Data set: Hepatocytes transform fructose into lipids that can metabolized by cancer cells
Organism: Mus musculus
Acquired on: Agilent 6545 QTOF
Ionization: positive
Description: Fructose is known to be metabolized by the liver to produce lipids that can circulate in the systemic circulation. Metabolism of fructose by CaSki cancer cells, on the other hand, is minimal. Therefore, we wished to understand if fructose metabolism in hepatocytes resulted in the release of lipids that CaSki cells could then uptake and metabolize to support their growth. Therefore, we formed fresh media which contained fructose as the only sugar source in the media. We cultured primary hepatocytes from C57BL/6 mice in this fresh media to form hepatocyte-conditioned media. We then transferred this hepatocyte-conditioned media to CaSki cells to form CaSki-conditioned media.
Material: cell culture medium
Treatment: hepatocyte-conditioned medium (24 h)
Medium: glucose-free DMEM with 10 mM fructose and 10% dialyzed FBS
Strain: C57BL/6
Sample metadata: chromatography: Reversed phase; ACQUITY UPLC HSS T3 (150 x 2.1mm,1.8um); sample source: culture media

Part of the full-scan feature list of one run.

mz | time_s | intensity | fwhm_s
467.4 | 837 | 6.7e2 | 7
467.4 | 847 | 9.6e2 | 6
806.5 | 851 | 1.3e3 | 6
219.2 | 851 | 9.9e2 | 6
801.6 | 851 | 7.9e3 | 5
822.5 | 851 | 6.1e3 | 6
828.6 | 852 | 1.2e3 | 6
701.7 | 887 | 1.1e3 | 5
340.4 | 888 | 3.2e4 | 5
679.7 | 889 | 2.2e3 | 4
638.4 | 889 | 1.4e3 | 6
705.7 | 889 | 1.1e3 | 4
388.4 | 889 | 1.3e3 | 6
362.3 | 889 | 1.2e3 | 6
652.4 | 889 | 9.9e2 | 5
366.4 | 890 | 1.1e4 | 6
569.5 | 892 | 7.6e2 | 6
568.5 | 894 | 1.9e3 | 6
283.3 | 895 | 8.6e2 | 40
522.5 | 896 | 1.4e3 | 6
264.9 | 896 | 1.4e3 | 161
536.5 | 897 | 1.1e3 | 5
697.5 | 898 | 5.9e2 | 6
670.5 | 898 | 1.4e3 | 6
740.5 | 899 | 1.5e3 | 6
304.3 | 900 | 8.0e2 | 2
304.3 | 902 | 1.2e3 | 2
366.4 | 909 | 2.0e3 | 6
332.3 | 921 | 9.3e2 | 7
318.3 | 923 | 1.6e3 | 6
542.4 | 930 | 5.8e2 | 6
502.4 | 931 | 7.6e2 | 5
283.3 | 936 | 8.4e2 | 37
552.5 | 954 | 1.6e3 | 6
487.4 | 954 | 1.0e3 | 5
566.5 | 954 | 7.5e2 | 5
283.3 | 954 | 8.2e2 | 35
465.4 | 954 | 8.1e2 | 6
454.4 | 972 | 6.9e2 | 13
652.6 | 981 | 8.4e2 | 20
